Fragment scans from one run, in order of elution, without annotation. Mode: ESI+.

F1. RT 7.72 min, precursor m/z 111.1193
55.936 88
58.933 189
64.971 304
72.938 999
78.035 142
81.936 108
82.981 182

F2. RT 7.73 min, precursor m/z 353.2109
80.949 407
95.086 296
136.009 212
156.065 206
201.080 391
219.090 268
293.209 999
294.210 279
335.302 262
351.215 524

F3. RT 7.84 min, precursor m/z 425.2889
158.974 208
185.118 375
189.133 208
209.082 291
211.099 437
215.091 999
234.887 260
267.907 245
282.876 208
425.294 599

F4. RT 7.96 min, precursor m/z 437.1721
60.080 66
80.950 74
135.003 77
280.155 74
309.176 111
373.146 83
379.011 83
425.298 77
435.265 91
437.173 999

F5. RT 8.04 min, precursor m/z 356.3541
95.086 43
213.077 48
229.106 43
251.200 46
289.685 49
301.179 49
317.141 55
336.332 42
354.165 42
356.354 999

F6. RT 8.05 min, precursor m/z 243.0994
80.947 852
84.960 737
97.103 966
106.089 917
107.088 999
124.087 737
141.939 950
157.029 802
163.150 999
183.958 901

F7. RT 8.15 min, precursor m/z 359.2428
80.950 117
90.978 250
111.119 204
127.008 151
158.909 185
195.032 139
223.904 130
278.068 120
356.354 126
359.241 999

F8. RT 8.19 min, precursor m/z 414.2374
119.086 228
200.904 170
211.105 217
213.204 166
216.103 174
307.094 177
335.170 188
373.225 163
396.225 170
414.239 999

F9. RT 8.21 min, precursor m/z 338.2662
135.009 160
209.107 180
277.186 164
281.068 201
281.176 172
285.134 180
296.005 160
335.240 176
336.249 843
338.268 999

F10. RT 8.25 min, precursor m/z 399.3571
80.947 145
157.015 177
268.119 145
296.296 999
297.300 662
313.167 141
337.107 138
337.153 177
361.220 156
361.239 192

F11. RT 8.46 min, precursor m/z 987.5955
80.949 209
104.109 999
318.247 327
513.728 203
518.324 203
671.821 226
713.066 265
738.757 226
743.711 209
987.600 689

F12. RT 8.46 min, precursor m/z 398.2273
83.088 215
123.118 490
135.116 276
140.071 374
152.072 423
235.993 276
269.151 582
284.299 221
322.024 245
398.227 999

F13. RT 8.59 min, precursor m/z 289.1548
95.051 517
106.086 719
136.931 842
166.095 494
233.089 730
249.177 517
269.986 505
273.980 505
287.195 999
289.152 471

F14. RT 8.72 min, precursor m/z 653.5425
80.949 193
178.125 149
184.077 137
214.137 145
318.241 327
338.266 999
338.301 152
339.270 305
480.460 160
534.271 160

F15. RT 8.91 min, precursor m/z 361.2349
80.949 239
90.976 190
91.057 190
105.035 999
119.088 336
135.004 186
163.077 607
203.937 190
268.294 299
359.235 235

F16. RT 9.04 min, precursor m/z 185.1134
57.935 354
71.953 208
84.960 999
96.938 385
97.969 219
98.962 347
100.957 212
116.973 517
126.967 559
128.965 264

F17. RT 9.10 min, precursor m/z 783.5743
184.075 999
185.078 95
357.145 51
653.305 41
717.976 41
783.571 280

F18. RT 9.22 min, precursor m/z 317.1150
106.090 378
135.005 585
185.118 459
207.992 405
219.175 369
233.898 441
257.146 396
315.113 432
315.181 576
315.219 999

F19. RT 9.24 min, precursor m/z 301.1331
71.084 566
80.947 608
95.089 557
97.104 999
109.102 458
111.118 458
172.137 500
245.078 741
299.181 516
299.219 757

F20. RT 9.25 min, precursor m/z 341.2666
84.960 318
105.034 642
118.970 350
126.092 298
135.118 324
179.036 311
223.156 318
257.147 363
258.147 324
341.270 999

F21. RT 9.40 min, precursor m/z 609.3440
80.949 80
104.106 114
132.993 78
200.952 99
294.947 73
304.912 76
318.245 123
339.290 89
607.324 112
609.343 999

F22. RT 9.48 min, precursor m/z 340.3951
69.072 73
71.086 70
80.950 98
84.960 62
85.103 69
93.074 51
95.088 71
135.004 53
240.035 49
340.397 999

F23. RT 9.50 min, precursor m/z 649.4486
226.954 71
318.242 135
319.240 71
423.252 59
473.116 55
536.674 59
540.355 71
545.257 67
606.236 78
649.450 999

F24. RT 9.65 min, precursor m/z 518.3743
141.025 164
301.144 169
320.283 144
340.853 152
343.228 144
417.235 173
444.380 160
515.457 789
516.458 427
518.372 999

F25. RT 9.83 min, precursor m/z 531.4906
81.071 53
123.118 789
124.121 89
392.355 248
393.355 78
458.400 876
459.402 360
460.414 196
461.413 52
531.488 999

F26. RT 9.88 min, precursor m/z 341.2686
67.054 375
80.949 406
96.055 375
105.035 479
135.004 770
139.955 395
169.160 375
180.185 375
264.273 687
341.269 999

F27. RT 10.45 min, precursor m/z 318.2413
106.088 8
125.135 8
139.111 14
184.889 21
252.877 11
315.178 25
315.218 21
316.226 69
316.296 9
318.242 999

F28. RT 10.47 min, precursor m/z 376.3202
69.071 144
83.086 138
85.103 199
90.980 135
95.086 279
184.029 138
203.097 172
221.019 147
374.234 144
376.322 999

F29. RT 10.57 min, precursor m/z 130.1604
57.936 435
59.932 163
61.929 559
62.017 139
62.930 999
72.084 143
92.903 193
103.055 143
124.966 193
128.064 203

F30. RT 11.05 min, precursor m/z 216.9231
80.948 303
85.999 47
90.976 110
129.989 75
157.028 56
214.140 83
214.155 69
214.224 46
214.253 156
215.126 999

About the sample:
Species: Fusarium domesticum
MS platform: impact
Run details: strain: 554A; treatment: monoculture (no partner); medium: cheese curd agar
Study: Fungi IKproject pooledbiologicalreplicates MS2
Accession: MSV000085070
